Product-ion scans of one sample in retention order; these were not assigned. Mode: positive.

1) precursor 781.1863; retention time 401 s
81.028	17
101.089	21
117.088	31
133.082	21
159.135	71
175.132	54
199.174	20
207.148	31
217.181	49
233.175	32
236.168	30
265.191	21
779.545	17
781.181	100

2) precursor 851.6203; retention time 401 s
99.075	31
101.092	29
108.082	22
115.072	29
117.085	52
137.106	19
157.120	22
175.130	92
233.174	31
262.200	29
291.218	35
847.647	100
848.641	42
849.651	35

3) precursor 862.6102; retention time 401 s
99.075	33
117.087	81
175.129	52
186.124	40
214.136	35
215.143	59
233.176	54
244.163	59
273.186	100
389.248	35
447.293	45
505.335	31
619.401	34
859.583	62

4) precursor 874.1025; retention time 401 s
117.087	5
159.135	5
175.130	6
204.153	3
207.145	4
217.175	3
233.174	3
273.198	3
737.508	3
871.125	10
871.612	5
872.128	4
872.594	21
874.104	100

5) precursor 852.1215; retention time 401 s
99.075	22
115.071	60
117.087	91
137.104	45
159.134	32
166.126	60
175.129	100
195.146	26
233.173	43
262.195	78
291.217	51
291.716	32
847.649	40
848.649	61

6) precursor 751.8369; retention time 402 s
89.054	19
101.092	24
117.088	50
133.083	20
159.138	100
175.133	22
178.123	16
207.144	18
217.180	46
233.176	21
749.236	48
749.477	48
749.737	43
750.170	21

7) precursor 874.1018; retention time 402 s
117.087	11
159.136	5
207.148	5
217.172	3
273.186	3
294.212	3
323.228	2
870.680	3
871.131	11
871.634	5
872.125	4
872.258	2
872.592	30
874.103	100

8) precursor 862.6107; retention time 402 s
117.089	81
159.136	65
186.122	77
215.139	73
244.164	69
273.189	78
302.211	52
447.291	54
505.333	74
679.462	65
737.513	53
858.582	87
859.086	100
859.572	75

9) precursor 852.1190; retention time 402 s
87.039	33
99.076	40
108.082	42
115.073	34
117.087	69
137.105	31
175.132	100
215.163	24
224.168	33
233.175	95
291.215	51
465.344	25
847.636	26
848.650	32

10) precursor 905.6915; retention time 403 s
87.075	3
101.094	5
117.088	4
133.083	3
159.135	15
207.148	5
217.181	6
233.171	3
901.614	4
902.919	14
903.253	22
903.587	19
903.922	10
905.691	100

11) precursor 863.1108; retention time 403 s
117.086	100
159.137	55
175.131	90
233.173	52
244.165	87
273.187	100
302.211	50
331.227	52
563.379	50
621.417	61
679.460	57
737.502	55
859.232	49
859.574	58

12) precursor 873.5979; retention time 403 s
99.075	2
117.086	3
159.133	4
175.129	4
217.182	3
233.174	4
236.169	2
244.165	5
737.505	3
795.557	4
869.669	3
871.128	4
871.629	6
873.602	100

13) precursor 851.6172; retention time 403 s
87.039	20
99.077	24
101.092	23
108.081	47
117.087	72
133.082	18
137.106	26
159.137	19
166.126	37
175.133	100
204.151	24
233.172	79
262.195	30
291.217	28

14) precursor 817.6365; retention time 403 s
117.088	10
159.135	4
175.129	6
207.145	3
217.177	4
814.660	3
814.865	3
815.197	4
815.263	5
815.511	4
815.551	3
815.768	4
816.007	3
817.638	100

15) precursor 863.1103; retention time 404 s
99.076	57
101.092	52
117.087	71
159.136	67
175.131	100
186.123	73
233.174	68
273.187	85
302.210	83
331.226	70
621.418	68
859.084	54
859.230	59
859.571	68

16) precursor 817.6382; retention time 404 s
101.093	2
117.085	3
159.137	3
175.129	2
207.147	3
217.176	4
233.180	2
309.280	3
814.604	2
815.268	7
815.518	4
815.785	3
816.059	2
817.637	100

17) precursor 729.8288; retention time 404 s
101.092	88
117.085	46
159.135	89
175.134	88
207.148	46
217.178	81
236.167	61
671.381	39
726.577	49
726.957	51
727.212	100
727.461	73
727.608	41
727.738	39

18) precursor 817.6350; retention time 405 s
117.088	2
133.082	2
159.134	1
175.130	2
309.280	2
814.245	1
814.628	1
814.875	2
815.003	2
815.269	4
815.586	1
815.774	1
816.013	1
817.637	100

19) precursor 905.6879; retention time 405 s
117.087	3
159.136	8
217.183	4
874.094	2
901.612	2
901.673	3
902.673	2
902.922	8
903.109	3
903.258	13
903.587	14
903.690	2
903.924	8
905.688	100

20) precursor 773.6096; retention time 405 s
117.084	3
159.136	4
175.132	2
217.182	2
233.171	2
309.289	2
769.585	3
769.673	3
770.628	3
770.675	4
771.532	20
771.668	2
772.034	23
773.611	100

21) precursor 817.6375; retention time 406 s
101.092	2
117.088	4
133.084	1
159.134	3
175.126	2
217.180	4
233.174	2
291.215	1
815.201	2
815.263	2
815.526	4
815.581	1
815.774	2
817.637	100

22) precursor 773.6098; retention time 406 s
117.086	3
175.131	1
217.179	1
233.176	2
309.274	3
769.616	4
769.664	2
770.616	2
770.685	2
770.850	1
771.537	17
771.673	2
772.039	15
773.612	100

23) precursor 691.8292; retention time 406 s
87.039	28
108.082	100
117.087	71
137.106	46
157.122	20
159.135	43
175.133	38
195.148	25
215.143	21
217.175	25
233.171	30
273.695	22
621.428	21
679.462	18

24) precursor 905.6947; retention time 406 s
101.092	3
159.137	10
175.132	4
217.181	7
236.167	3
407.300	3
853.595	3
902.108	3
902.927	9
903.260	14
903.588	6
903.686	6
903.908	5
905.690	100

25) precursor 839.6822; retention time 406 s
117.089	79
133.085	83
159.136	100
177.112	52
196.154	37
207.144	54
217.179	68
218.188	29
233.174	33
236.163	59
239.144	30
283.180	29
371.231	33
839.682	48

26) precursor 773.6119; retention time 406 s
133.081	1
160.136	1
217.178	2
233.176	2
309.276	1
769.548	1
769.623	3
769.687	2
770.674	3
770.999	1
771.535	16
771.687	1
772.036	13
773.613	100

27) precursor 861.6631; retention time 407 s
117.087	13
159.136	9
175.130	12
186.123	13
215.144	13
217.179	7
505.332	8
621.423	8
679.463	6
858.896	20
859.230	25
859.560	18
859.898	13
861.664	100

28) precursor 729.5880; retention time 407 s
87.078	4
101.093	9
117.086	6
159.135	11
167.134	3
176.136	3
207.147	6
217.175	4
231.158	3
233.172	4
291.214	3
725.585	4
726.594	9
729.584	100

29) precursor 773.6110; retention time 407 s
117.088	2
217.178	1
769.562	1
769.618	2
769.659	2
770.585	1
770.633	1
770.678	2
771.528	7
771.659	1
771.680	1
772.039	8
773.611	100

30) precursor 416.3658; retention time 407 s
84.082	2
89.052	2
96.057	2
150.063	5
151.073	39
152.081	7
164.085	2
177.087	7
191.104	11
205.133	4
206.125	2
255.035	2
285.032	2
416.366	100

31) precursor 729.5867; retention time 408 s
101.091	6
117.087	7
159.136	10
160.139	2
175.133	4
207.147	3
217.181	7
233.174	1
234.181	1
685.432	1
725.590	4
726.587	3
727.602	1
729.584	100

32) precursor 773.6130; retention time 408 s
81.025	1
117.087	1
159.135	1
175.130	1
217.174	1
309.269	1
769.661	1
770.617	1
770.678	2
771.174	1
771.533	8
771.669	1
772.033	5
773.612	100

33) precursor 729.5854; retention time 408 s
87.075	2
101.093	4
115.070	1
117.087	6
159.134	7
175.130	3
176.131	1
217.179	4
218.190	1
233.174	2
291.216	1
725.591	1
726.590	2
729.586	100

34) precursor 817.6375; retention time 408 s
101.090	3
117.087	5
133.086	2
159.135	5
175.130	2
207.145	2
217.177	3
233.174	2
265.188	2
814.864	9
815.202	13
815.532	7
815.868	3
817.638	100

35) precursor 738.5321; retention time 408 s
81.028	15
103.073	17
117.087	28
159.136	79
160.142	17
178.124	32
207.148	71
217.181	100
227.205	20
233.171	19
236.163	22
275.238	21
294.207	16
736.823	29

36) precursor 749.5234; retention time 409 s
81.025	4
89.055	5
117.087	8
133.082	9
159.136	17
177.111	12
207.146	6
217.177	10
236.167	4
257.246	4
283.175	5
747.050	6
747.544	7
749.523	100

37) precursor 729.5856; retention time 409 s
87.075	1
101.092	2
115.072	1
117.087	6
159.135	7
175.133	4
217.179	4
218.185	1
219.160	1
233.176	3
725.590	1
726.599	4
727.600	1
729.585	100

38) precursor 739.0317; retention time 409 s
81.026	33
101.091	53
117.087	36
133.084	17
159.136	82
160.134	13
175.130	31
178.126	33
207.146	49
217.180	100
236.165	29
265.186	28
294.211	25
737.491	16

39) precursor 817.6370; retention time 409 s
101.091	2
117.087	5
133.083	2
159.136	8
175.131	3
207.149	3
217.180	2
291.214	1
355.077	2
814.868	9
815.201	8
815.537	11
815.876	5
817.638	100

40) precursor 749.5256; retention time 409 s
89.056	5
99.076	6
117.085	8
159.136	13
175.132	5
177.112	4
207.146	7
217.176	7
227.202	5
233.179	4
236.168	5
747.043	8
747.534	10
749.521	100

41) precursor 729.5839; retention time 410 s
87.075	2
101.092	6
117.087	6
118.092	1
159.136	11
175.130	6
217.179	5
218.182	1
233.177	3
291.219	1
725.577	1
726.603	2
727.596	1
729.584	100

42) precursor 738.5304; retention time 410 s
81.026	31
101.091	32
115.071	14
117.089	29
159.135	68
160.135	12
175.131	19
178.128	17
207.149	49
217.181	100
236.166	30
265.190	17
294.209	27
323.232	26

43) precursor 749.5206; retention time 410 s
89.054	10
117.087	5
133.081	6
159.138	12
175.134	7
177.114	6
207.144	4
217.178	12
221.142	4
227.195	4
283.174	6
747.045	9
747.538	14
749.520	100

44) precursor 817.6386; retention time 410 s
101.092	3
117.089	2
159.137	6
175.131	3
207.147	3
217.179	6
299.059	4
355.068	3
356.066	3
814.871	9
815.204	15
815.538	10
815.863	4
817.636	100

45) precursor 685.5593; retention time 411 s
99.075	2
101.090	2
108.082	4
115.072	2
117.086	8
133.084	2
137.105	6
159.136	3
166.127	3
175.134	8
217.178	2
233.177	4
291.217	3
685.559	100

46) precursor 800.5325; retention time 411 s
99.075	11
101.090	14
117.086	37
159.136	44
175.131	24
177.109	11
207.147	12
217.178	43
233.176	22
236.166	20
796.654	16
798.544	14
798.870	17
800.529	100

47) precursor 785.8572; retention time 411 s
101.091	38
117.089	55
159.136	100
166.126	18
175.130	27
177.104	24
178.120	24
207.146	35
217.178	46
218.176	18
233.173	24
783.607	18
784.193	16
785.857	97

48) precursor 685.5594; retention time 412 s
99.076	3
108.082	3
115.071	2
117.087	7
137.102	5
159.136	2
166.126	3
175.131	14
207.144	2
217.178	2
233.173	4
291.214	3
349.260	2
685.559	100

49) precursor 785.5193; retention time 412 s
101.091	44
117.088	51
159.137	46
175.131	56
178.124	21
207.146	20
215.145	18
217.178	68
236.168	18
273.189	18
781.618	27
782.620	46
783.632	22
785.514	100

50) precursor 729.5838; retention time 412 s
87.076	2
89.057	2
101.092	4
117.087	6
159.135	9
160.138	1
175.131	6
177.108	1
207.146	2
217.180	6
233.175	3
291.216	2
726.593	2
729.585	100

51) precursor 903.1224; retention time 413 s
117.085	8
159.134	11
175.129	8
177.110	6
186.119	4
217.178	6
218.182	4
233.177	5
564.384	4
899.681	5
900.126	6
900.662	6
901.615	20
903.125	100

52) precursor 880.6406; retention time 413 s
87.039	29
99.076	42
101.091	33
117.087	55
157.121	26
159.135	46
166.130	35
175.130	53
204.152	63
233.173	100
262.193	27
876.690	57
877.672	35
878.237	38

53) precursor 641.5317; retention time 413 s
117.087	2
133.079	3
159.135	5
175.132	2
217.156	1
227.195	2
236.164	2
325.206	2
367.680	1
489.743	1
554.864	1
563.342	4
639.454	2
641.533	100

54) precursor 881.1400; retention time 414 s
101.093	25
108.083	44
117.088	74
137.103	48
157.124	25
159.137	38
173.118	23
175.132	100
217.101	24
217.178	33
233.174	55
309.227	23
877.680	25
878.911	29

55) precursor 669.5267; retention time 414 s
81.025	12
101.093	6
117.088	24
131.070	9
133.083	7
159.133	11
217.177	13
232.134	6
265.189	11
366.149	6
429.282	5
487.328	9
667.562	6
669.530	100

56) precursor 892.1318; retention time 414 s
101.092	51
115.072	40
117.087	44
157.119	41
159.135	42
175.131	70
186.122	60
215.145	82
233.174	46
244.163	62
273.184	100
302.212	54
563.372	47
888.097	52

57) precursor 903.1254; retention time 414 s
101.093	4
117.087	7
133.083	4
159.134	10
175.130	7
207.143	4
217.183	6
233.174	5
505.326	4
900.148	5
900.642	7
901.140	6
901.614	24
903.123	100

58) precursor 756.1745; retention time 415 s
101.088	36
117.088	73
159.136	100
175.129	61
177.107	40
217.177	50
233.173	45
236.169	30
265.192	42
752.476	44
752.731	78
752.981	86
753.231	26
756.169	55

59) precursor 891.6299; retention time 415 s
117.087	53
159.134	51
175.132	100
186.123	48
233.172	37
244.166	71
273.187	63
302.209	52
331.226	52
389.267	36
447.295	49
505.338	39
679.464	36
888.089	57

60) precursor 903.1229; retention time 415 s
117.087	6
159.137	10
175.132	5
207.144	6
217.179	10
233.172	6
236.166	5
459.287	3
563.386	3
900.146	9
900.650	7
901.143	4
901.618	12
903.125	100

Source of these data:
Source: Homo sapiens
Acquired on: maXis
Study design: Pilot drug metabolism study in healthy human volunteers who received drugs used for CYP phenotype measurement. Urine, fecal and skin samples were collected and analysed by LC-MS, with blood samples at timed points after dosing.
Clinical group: healthy
Material: skin
Study: DrugMetabolism
Accession: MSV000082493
